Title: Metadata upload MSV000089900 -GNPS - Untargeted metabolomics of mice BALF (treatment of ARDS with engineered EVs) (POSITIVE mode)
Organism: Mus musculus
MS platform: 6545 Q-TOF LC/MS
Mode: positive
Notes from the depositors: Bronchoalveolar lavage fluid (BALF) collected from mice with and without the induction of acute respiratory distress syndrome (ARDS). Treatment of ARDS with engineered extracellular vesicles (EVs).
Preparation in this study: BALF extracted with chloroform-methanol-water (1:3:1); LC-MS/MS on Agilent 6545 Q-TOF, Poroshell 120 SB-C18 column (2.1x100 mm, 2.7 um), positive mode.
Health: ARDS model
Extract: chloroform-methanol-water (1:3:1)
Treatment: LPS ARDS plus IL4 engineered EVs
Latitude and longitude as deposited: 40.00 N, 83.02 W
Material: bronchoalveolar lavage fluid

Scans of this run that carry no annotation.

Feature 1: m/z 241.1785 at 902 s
- 241.1776/100
- 183.1359/19
- 81.0312/14
- 139.0715/5
- 203.9455/2
- 153.0928/2
- 80.0228/2
- 57.0704/1
- 208.9198/1
- 195.1758/1
- 110.0711/1
- 138.0629/1
- 109.0635/1
- 223.9726/1
- 208.9885/1

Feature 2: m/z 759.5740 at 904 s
- 759.5729/100
- 184.0742/8
- 369.3804/4
- 757.7569/3
- 690.4038/3
- 89.0571/2
- 459.2776/1
- 375.1730/1
- 453.1577/1
- 87.0995/1
- 221.1989/1
- 730.1301/1
- 741.4798/1
- 676.3771/1
- 736.6991/1

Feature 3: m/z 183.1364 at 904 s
- 133.0278/100
- 119.0901/99
- 165.0134/85
- 183.1353/70
- 148.9571/67
- 109.0001/44
- 111.0300/40
- 151.1052/36
- 127.0150/35
- 95.0846/32
- 108.9619/23
- 133.0698/5
- 148.9808/3

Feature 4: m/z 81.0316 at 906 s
- 81.0324/100
- 78.9868/92
- 71.9947/9

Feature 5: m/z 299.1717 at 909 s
- 211.0870/100
- 183.0912/49
- 253.1334/13
- 210.0836/7
- 271.1385/6
- 125.0923/6
- 229.0938/5
- 212.0898/5
- 134.0450/3
- 260.0000/2
- 168.9892/2
- 92.0501/2
- 184.0926/2
- 248.1003/2
- 212.1147/1
- 211.8968/1

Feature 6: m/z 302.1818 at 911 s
- 302.1839/100
- 84.9566/15
- 256.2641/13
- 88.0730/12
- 249.1821/11
- 214.0973/9
- 237.9260/5
- 284.2999/5
- 106.0830/5
- 271.7222/5
- 165.0882/4
- 222.0351/2
- 214.1315/1

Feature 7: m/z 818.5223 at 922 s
- 818.5193/100
- 80.0528/11
- 809.8558/7
- 700.1647/5
- 163.0125/3
- 795.6543/3
- 795.5295/3
- 810.2180/3
- 795.6785/2
- 772.3888/2
- 332.3293/2
- 800.8273/1
- 569.2228/1
- 804.1260/1
- 80.0785/1
- 795.8708/1
- 646.4999/1
- 80.1011/1

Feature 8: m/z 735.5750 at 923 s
- 184.0744/100
- 185.0775/16
- 735.5762/10
- 477.1644/3
- 89.0585/3
- 125.0010/3
- 184.1241/2
- 86.0945/1
- 184.1430/1
- 309.1917/1
- 87.0999/1
- 406.2180/1

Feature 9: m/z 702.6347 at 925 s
- 332.3333/100
- 333.3369/91
- 143.0710/15
- 271.1558/15
- 157.0856/10
- 334.3414/10
- 665.8092/9
- 184.0698/8
- 89.0610/7
- 259.1670/7
- 321.2115/6
- 691.3173/6
- 117.0893/6
- 269.0290/6
- 679.8362/6
- 519.1285/5
- 242.2643/5
- 133.0843/5
- 342.0114/4
- 567.3177/4
- 87.0412/4
- 426.2352/4

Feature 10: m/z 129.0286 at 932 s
- 129.0303/100
- 109.0228/13
- 97.0040/9
- 111.0433/5
- 100.9536/5
- 83.0092/4
- 101.0614/4
- 83.0484/4
- 100.9301/4
- 115.0141/4
- 55.0558/2
- 68.9840/2
- 85.0243/1

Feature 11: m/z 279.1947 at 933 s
- 279.1944/100
- 149.0239/91
- 57.0689/52
- 61.0384/28
- 90.9761/27
- 259.1714/21
- 215.9397/12
- 261.1781/12
- 183.9121/10
- 214.9183/9
- 228.1369/9
- 97.0660/8
- 135.0438/6
- 246.9515/4
- 183.0647/3
- 151.0715/3
- 164.9320/3
- 167.0353/3
- 149.1929/2
- 149.1293/2
- 139.1632/2
- 61.0714/2

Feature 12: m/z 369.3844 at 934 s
- 369.3857/100
- 130.1602/27
- 214.2559/21
- 71.0852/4
- 57.0680/3
- 215.2562/2
- 207.2043/1
- 205.1882/1
- 131.1634/1
- 133.1580/1

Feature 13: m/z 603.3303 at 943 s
- 335.1255/100
- 291.1946/37
- 291.2286/31
- 336.1262/11
- 337.1322/8
- 144.0805/5
- 402.1357/4
- 166.0200/4
- 325.2725/4
- 175.1111/3
- 490.9717/3
- 279.1886/3
- 189.0463/3
- 279.0625/2
- 397.2304/2
- 292.1966/2
- 585.2648/2
- 330.9383/2
- 115.0766/2
- 74.0944/2
- 508.1316/2
- 91.0716/1

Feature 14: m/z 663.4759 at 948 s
- 663.4830/100
- 551.3265/32
- 607.3878/30
- 495.2660/25
- 552.3306/11
- 608.3934/6
- 57.0691/5
- 73.0260/5
- 391.2086/4
- 478.3254/4
- 184.0686/3
- 519.3616/3
- 383.1389/3
- 383.2699/3
- 98.9823/3
- 497.3920/3
- 399.2570/3
- 551.5052/2
- 536.3650/2
- 524.3617/2
- 570.3261/2
- 607.1596/2

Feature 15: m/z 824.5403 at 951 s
- 756.5518/100
- 697.4806/25
- 757.5564/19
- 146.9823/17
- 86.0966/16
- 504.3466/11
- 573.4824/10
- 698.4816/8
- 478.3312/7
- 551.5082/5
- 526.7913/5
- 696.1600/5
- 776.6981/5
- 577.2697/4
- 574.4850/4
- 522.2781/4
- 824.5373/4
- 239.2356/4
- 575.5153/4
- 644.3744/3
- 319.1994/3
- 804.7403/3

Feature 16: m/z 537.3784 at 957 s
- 537.3778/100
- 371.2811/13
- 491.2882/6
- 123.0794/5
- 89.0573/5
- 165.0856/4
- 102.0677/4
- 242.2830/4
- 478.3315/4
- 413.3213/4
- 225.2194/4
- 372.2734/3
- 296.2559/3
- 80.0504/3
- 264.2682/2
- 515.2497/2
- 519.3930/2
- 373.1575/2
- 71.0449/2
- 297.1295/2
- 71.0835/2
- 419.2634/2

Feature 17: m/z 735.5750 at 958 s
- 184.0737/100
- 185.0760/16
- 735.5740/10
- 86.0963/2
- 186.0787/1
- 210.1159/1
- 419.2556/1
- 124.9958/1

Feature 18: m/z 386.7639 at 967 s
- 295.1956/100
- 86.0968/11
- 296.2037/6
- 297.1943/4
- 163.0147/4
- 71.0850/4
- 106.0703/3
- 71.0490/3
- 239.2308/3
- 111.0450/3
- 124.9988/3
- 191.0164/2
- 113.0749/2
- 266.2434/2
- 340.1621/2
- 57.0691/2
- 313.1977/2
- 162.9503/2
- 71.0724/2
- 323.1839/2
- 327.1031/2
- 294.8981/2

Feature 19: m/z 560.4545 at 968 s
- 399.2701/100
- 316.1820/79
- 294.1998/72
- 71.0491/65
- 57.0685/61
- 492.1271/61
- 295.2061/57
- 124.9871/50
- 510.0943/47
- 137.1319/45
- 400.2789/45
- 289.2166/40
- 501.2575/35
- 221.1389/33
- 465.3635/32
- 289.1530/31
- 373.1778/31
- 159.1012/27
- 86.0950/27
- 344.8817/26
- 551.5049/26
- 505.3351/24

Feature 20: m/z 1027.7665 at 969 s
- 1027.7648/100
- 756.5499/28
- 757.5514/2
- 757.1754/1
- 757.6465/1
- 782.5527/1
- 757.7020/1
- 1025.2448/1
- 757.3748/1
- 523.2523/1
- 441.2346/1
- 1021.5558/1
- 767.1625/1

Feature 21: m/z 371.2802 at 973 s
- 371.2805/100
- 340.1947/12
- 259.1911/3
- 100.1131/3
- 152.1522/3
- 339.1800/2
- 335.1816/2
- 339.2259/1
- 339.6935/1
- 99.1143/1
- 226.9574/1
- 147.0658/1
- 260.1002/1
- 333.1661/1
- 340.7699/1
- 129.0520/1
- 355.0685/1
- 255.2305/1

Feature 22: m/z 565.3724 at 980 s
- 565.3715/100
- 89.0582/11
- 376.0955/10
- 399.2621/10
- 73.0632/9
- 129.1119/9
- 179.1041/9
- 57.0683/9
- 497.3871/9
- 277.2095/8
- 488.9216/7
- 405.2003/7
- 461.2855/7
- 484.9183/6
- 481.2207/6
- 281.2963/6
- 184.0715/6
- 227.0655/5
- 375.2151/5
- 108.0811/5
- 519.0781/5
- 239.2345/5

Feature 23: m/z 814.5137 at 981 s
- 756.5535/100
- 757.5555/25
- 697.4772/17
- 184.0763/17
- 146.9820/16
- 573.4869/12
- 86.0946/10
- 698.4795/8
- 754.5348/7
- 59.0490/6
- 551.5025/6
- 221.1342/5
- 814.5063/5
- 210.1122/5
- 537.3850/5
- 73.0253/4
- 625.5107/4
- 502.3878/3
- 782.5611/3
- 475.4518/3
- 89.0606/3
- 223.1230/3

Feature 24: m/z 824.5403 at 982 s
- 756.5520/100
- 697.4817/28
- 146.9819/22
- 757.5536/19
- 573.4860/14
- 537.3707/7
- 86.0976/6
- 504.3457/6
- 58.0716/6
- 478.3264/5
- 505.3539/5
- 806.5540/3
- 500.3157/3
- 818.4999/2
- 309.2050/2
- 538.3713/2
- 222.0221/2
- 551.5044/2
- 529.5116/2
- 620.3993/2
- 574.4851/2
- 441.2387/2

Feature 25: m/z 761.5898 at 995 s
- 184.0742/100
- 185.0767/20
- 761.5889/11
- 186.0789/4
- 86.0976/1

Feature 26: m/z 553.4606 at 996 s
- 553.4606/100
- 433.2164/5
- 478.3278/3
- 184.0732/3
- 134.0900/2
- 297.0984/1
- 491.3126/1
- 270.3089/1
- 353.8876/1
- 449.8247/1
- 454.4752/1
- 479.3426/1
- 518.2980/1
- 281.0523/1
- 473.3512/1
- 493.1282/1

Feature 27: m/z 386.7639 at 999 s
- 295.1953/100
- 296.1975/17
- 86.0973/17
- 124.9999/7
- 325.3296/7
- 224.1048/4
- 297.2688/4
- 166.0613/4
- 102.0916/4
- 184.0735/4
- 55.0524/3
- 109.1004/3
- 281.2614/3
- 164.0197/3
- 127.1105/3
- 72.0428/3
- 239.2387/3
- 163.0175/2
- 323.2424/2
- 57.0701/2
- 291.3019/2
- 251.2825/2

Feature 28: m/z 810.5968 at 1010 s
- 184.0739/100
- 810.5966/23
- 104.1083/11
- 751.5297/6
- 478.3315/5
- 146.9841/4
- 186.0797/4
- 59.0514/3
- 627.5325/3
- 185.0764/3
- 750.5219/3
- 540.3024/3
- 605.5461/3
- 198.0900/2
- 732.3776/2
- 742.5426/2
- 82.9459/2
- 549.1728/2
- 475.4583/2
- 109.1002/2
- 207.9960/2
- 166.0606/2

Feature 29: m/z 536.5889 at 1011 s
- 536.5872/100
- 262.2523/7
- 243.2871/6
- 331.1763/5
- 318.1368/5
- 134.0871/4
- 411.3162/4
- 299.2775/4
- 211.2460/4
- 147.0664/3
- 420.3286/3
- 518.4704/3
- 282.2788/3
- 440.7378/3
- 334.0673/3
- 281.0452/2
- 478.3318/2
- 505.3895/2
- 280.2661/2
- 221.1554/2
- 494.7051/2
- 269.1365/2

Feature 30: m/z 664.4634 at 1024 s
- 552.3351/100
- 608.3945/75
- 496.2701/57
- 664.4578/32
- 495.2648/24
- 327.0795/16
- 609.3976/11
- 384.1474/11
- 440.2122/11
- 277.2178/10
- 57.0706/8
- 283.1687/7
- 553.3283/7
- 551.3334/6
- 607.3893/6
- 439.2024/6
- 602.3080/6
- 146.9812/6
- 85.0999/6
- 118.9728/6
- 523.4620/5
- 110.0392/5

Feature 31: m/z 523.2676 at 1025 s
- 523.2666/100
- 491.3095/2
- 491.9171/1
- 327.1965/1
- 359.1822/1
- 491.8654/1
- 239.1267/1
- 185.1102/1
- 224.0656/1

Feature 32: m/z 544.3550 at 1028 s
- 184.0739/100
- 60.0809/80
- 133.1025/47
- 171.1006/14
- 149.0959/10
- 127.0741/8
- 189.1112/8
- 86.0941/6
- 105.1126/4
- 235.0452/3
- 109.0635/3
- 83.0514/3
- 258.1097/3
- 464.5007/2
- 87.0804/2
- 526.3376/2
- 81.0700/2
- 199.1129/2
- 146.9812/2
- 67.0159/2
- 440.7258/2
- 261.1102/2

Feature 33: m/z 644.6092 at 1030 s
- 644.6080/100
- 360.3238/28
- 307.2729/24
- 621.3730/4
- 469.3001/3
- 360.3666/3
- 500.3296/3
- 628.4417/2
- 413.3541/2
- 627.4411/2
- 562.8998/2
- 487.3636/2
- 629.2993/1
- 308.2676/1
- 500.3700/1
- 627.2138/1
- 360.9336/1
- 516.4035/1
- 598.8972/1
- 592.0608/1
- 631.3575/1

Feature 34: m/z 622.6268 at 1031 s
- 285.2910/100
- 622.6266/96
- 286.2964/11
- 591.1030/7
- 60.0792/6
- 420.1585/6
- 605.9011/3
- 549.8492/3
- 285.8285/2
- 567.3419/2
- 546.2474/2
- 573.5090/2
- 67.0319/2
- 548.4644/1
- 576.4842/1
- 444.2202/1
- 577.2639/1
- 285.9033/1

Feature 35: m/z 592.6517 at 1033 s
- 592.6507/100
- 559.1766/2
- 589.7480/2
- 561.2916/2
- 584.2290/2
- 108.0813/1
- 576.3045/1
- 560.9829/1
- 295.1939/1
- 560.3756/1
- 586.7419/1
- 82.9432/1
- 225.1618/1
- 353.7339/1

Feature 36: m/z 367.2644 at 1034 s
- 311.2013/100
- 367.2656/22
- 189.1292/20
- 312.2041/9
- 319.0315/6
- 161.1326/4
- 57.0695/4
- 80.9464/4
- 177.1305/3
- 287.0037/3
- 133.0663/2
- 316.8906/2
- 85.0480/2
- 83.0574/2
- 135.1145/2
- 319.2995/2
- 113.0999/2
- 251.0135/1
- 335.2161/1
- 133.0995/1
- 190.1324/1
- 318.2358/1

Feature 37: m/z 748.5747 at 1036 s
- 184.0742/100
- 385.2748/21
- 364.2599/13
- 86.0956/11
- 576.5024/7
- 748.5855/6
- 185.0758/6
- 386.2742/5
- 190.1682/4
- 164.0105/4
- 479.3297/3
- 149.1324/3
- 55.0548/3
- 121.1029/3
- 279.2680/3
- 607.5056/3
- 79.0559/3
- 104.1054/3
- 309.1729/2
- 355.3313/2
- 117.0926/2
- 371.3393/2

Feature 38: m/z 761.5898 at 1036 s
- 184.0741/100
- 761.5892/18
- 185.0766/11
- 86.0957/5
- 150.0883/2
- 71.0721/2
- 87.0989/1

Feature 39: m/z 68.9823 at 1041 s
- 54.0319/100
- 60.2349/10
- 54.0575/3

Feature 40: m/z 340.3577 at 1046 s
- 340.3582/100
- 321.9100/2
- 334.8163/2
- 301.7353/1
- 305.1019/1
- 304.8457/1

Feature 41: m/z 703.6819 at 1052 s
- 363.3357/100
- 184.0740/39
- 364.3390/13
- 124.9979/1
- 445.4097/1

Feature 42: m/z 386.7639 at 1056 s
- 295.1950/100
- 86.0950/25
- 341.3524/22
- 296.1997/13
- 181.0283/10
- 57.0685/8
- 336.3266/7
- 294.1796/7
- 293.1782/6
- 193.1243/5
- 202.0164/5
- 161.1343/4
- 166.0617/4
- 124.9996/4
- 368.3536/3
- 130.1575/3
- 369.3509/3
- 104.1055/2
- 71.0751/2
- 143.1369/2
- 131.1605/2
- 297.1996/2

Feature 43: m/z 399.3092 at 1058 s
- 399.3098/100
- 321.2111/19
- 319.1915/6
- 86.0947/5
- 322.2126/5
- 295.1957/4
- 57.0685/4
- 95.0832/3
- 320.1941/3
- 293.1782/2
- 187.2267/2
- 71.0844/2
- 238.9344/2
- 71.0726/2
- 167.9938/2
- 265.2589/1
- 186.2243/1
- 81.0018/1
- 177.0179/1
- 319.1501/1
- 180.0731/1
- 124.9979/1

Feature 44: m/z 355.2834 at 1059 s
- 355.2835/100
- 323.2304/11
- 144.9623/4
- 305.2298/3
- 85.1000/2
- 123.1134/2
- 187.9002/1
- 324.2279/1
- 210.0700/1
- 323.9685/1
- 200.9341/1
- 326.6528/1

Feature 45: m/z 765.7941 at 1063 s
- 369.3842/100
- 397.4164/92
- 478.3332/13
- 370.3868/13
- 398.4186/12
- 186.2232/11
- 184.0737/8
- 504.3425/6
- 158.1901/5
- 57.0710/4
- 476.3141/4
- 86.0962/3
- 71.0861/3
- 625.5220/3
- 577.5184/3
- 131.0822/3
- 638.4192/3
- 637.9172/2
- 186.0814/2
- 479.3397/2
- 637.4269/2
- 502.3327/2

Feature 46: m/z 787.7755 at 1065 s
- 184.0739/100
- 419.3980/95
- 391.3664/92
- 185.0747/11
- 420.4020/11
- 392.3708/8
- 478.3275/4
- 86.0976/3
- 505.3428/3
- 369.3877/2
- 603.5406/2
- 146.9783/2
- 136.9331/2
- 504.3432/2
- 646.4829/2
- 597.4972/1
- 186.0728/1
- 624.5124/1
- 728.5154/1
- 571.4636/1
- 599.5015/1
- 184.1492/1

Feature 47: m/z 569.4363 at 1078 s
- 60.0791/100
- 569.4439/99
- 177.1113/82
- 344.8704/68
- 271.0174/65
- 529.1563/63
- 486.9464/60
- 486.2221/58
- 438.3808/51
- 71.0864/51
- 549.4836/51
- 211.1346/42
- 356.0679/41
- 479.3306/40
- 314.3263/39
- 315.2913/35
- 457.8004/34
- 504.9738/34
- 283.1362/34
- 410.3379/31
- 79.0556/30
- 257.1539/27

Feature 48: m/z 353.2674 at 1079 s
- 321.2105/100
- 353.2660/64
- 223.0595/34
- 256.9075/33
- 121.0999/32
- 242.9838/27
- 273.8771/26
- 158.9950/23
- 212.9154/18
- 175.9975/15
- 111.0466/15
- 193.8819/14
- 316.8869/14
- 147.1214/14
- 272.9953/14
- 275.0173/14
- 276.8735/11
- 84.9572/10
- 290.9962/8
- 323.2069/6
- 273.7653/5
- 151.0707/4

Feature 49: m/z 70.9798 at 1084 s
- 70.9809/100
- 59.0288/4

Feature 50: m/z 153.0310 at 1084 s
- 153.0321/100
- 120.9793/29
- 88.9544/11
- 96.9376/8
- 135.0243/7
- 121.0023/6
- 82.9593/5
- 105.0097/5
- 134.9054/2
- 111.1092/1
- 121.0360/1
- 105.0298/1

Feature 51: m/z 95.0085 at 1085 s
- 95.0081/100
- 92.9918/15
- 72.9950/10
- 85.9907/10
- 80.9698/9
- 79.0009/9
- 56.9651/6
- 65.9853/4
- 59.9273/2
- 79.0286/1

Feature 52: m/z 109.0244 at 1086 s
- 109.0238/100
- 76.9280/51
- 79.0132/31
- 84.9587/14
- 88.9683/9
- 82.9812/3
- 107.0074/2
- 84.0998/1
- 95.0097/1
- 79.0595/1

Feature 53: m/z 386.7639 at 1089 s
- 295.1958/100
- 296.1965/20
- 86.0962/18
- 293.1799/14
- 123.1157/12
- 285.8847/11
- 284.0131/11
- 166.0636/9
- 66.0403/9
- 71.0838/8
- 95.0873/8
- 181.0251/7
- 294.1824/7
- 325.2358/6
- 301.8740/5
- 304.8963/5
- 97.0674/5
- 221.2228/5
- 323.2287/5
- 355.1425/5
- 303.0488/4
- 336.9247/4

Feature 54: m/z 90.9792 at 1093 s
- 58.9530/100
- 73.0461/43
- 62.9885/40
- 62.9813/38
- 59.0062/35
- 56.9630/20
- 59.0309/15
- 62.9603/13
- 73.9270/12
- 60.9869/9
- 57.9373/6
- 73.0776/3
- 73.0884/2

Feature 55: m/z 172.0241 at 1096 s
- 172.0243/100
- 155.9629/12
- 154.0376/11
- 139.9350/3
- 153.9846/3
- 136.0217/3
- 77.9672/2
- 139.9556/1
- 168.9324/1

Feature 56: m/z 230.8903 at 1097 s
- 230.8939/100
- 198.9405/86
- 84.9600/17
- 199.0202/13
- 198.9794/10
- 212.9793/9
- 200.0021/8
- 213.1191/6
- 166.9443/6
- 212.9427/6
- 168.9372/5
- 214.9753/3
- 213.0426/3
- 221.9126/3
- 189.9622/3
- 153.9169/2
- 192.9575/2
- 198.8754/1
- 216.2036/1

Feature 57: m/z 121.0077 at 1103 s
- 88.9533/100
- 121.0070/46
- 88.9784/14
- 89.0174/9
- 91.0350/9
- 88.9065/7
- 93.0130/4
- 86.9520/4
- 103.0354/4
- 75.0003/4
- 92.9828/3
- 118.9547/2
- 56.9400/2
- 72.9360/2
- 111.9785/1
- 88.9326/1
- 59.0069/1
- 90.9959/1

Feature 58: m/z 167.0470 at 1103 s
- 134.9591/100
- 167.0472/43
- 135.0254/9
- 147.0437/8
- 157.9316/8
- 88.9520/8
- 152.9789/5
- 116.9610/5
- 56.9636/5
- 104.9494/4
- 92.9499/3
- 135.9575/3
- 90.9689/2
- 107.0300/2
- 138.9625/2
- 105.0084/2
- 127.9959/2
- 152.9646/1

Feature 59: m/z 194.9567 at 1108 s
- 177.0317/100
- 130.9645/33
- 162.9923/32
- 84.9614/29
- 178.9609/17
- 185.9487/9
- 98.9856/8
- 177.0002/6
- 176.9476/6
- 148.9562/4
- 162.9381/4
- 170.9438/4
- 108.0463/2
- 131.8298/1

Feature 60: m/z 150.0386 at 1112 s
- 117.9718/100
- 119.9873/62
- 102.9473/35
- 150.0402/33
- 119.9514/29
- 84.9604/27
- 104.9640/26
- 87.9604/19
- 116.9851/18
- 85.9621/18
- 132.0255/12
- 86.9606/6
- 131.9595/6
- 86.9517/5
- 114.0722/5
- 138.9486/4
- 88.9759/4
- 133.9500/4
- 120.9073/3
- 117.9182/3
- 72.9387/3
- 93.9560/2
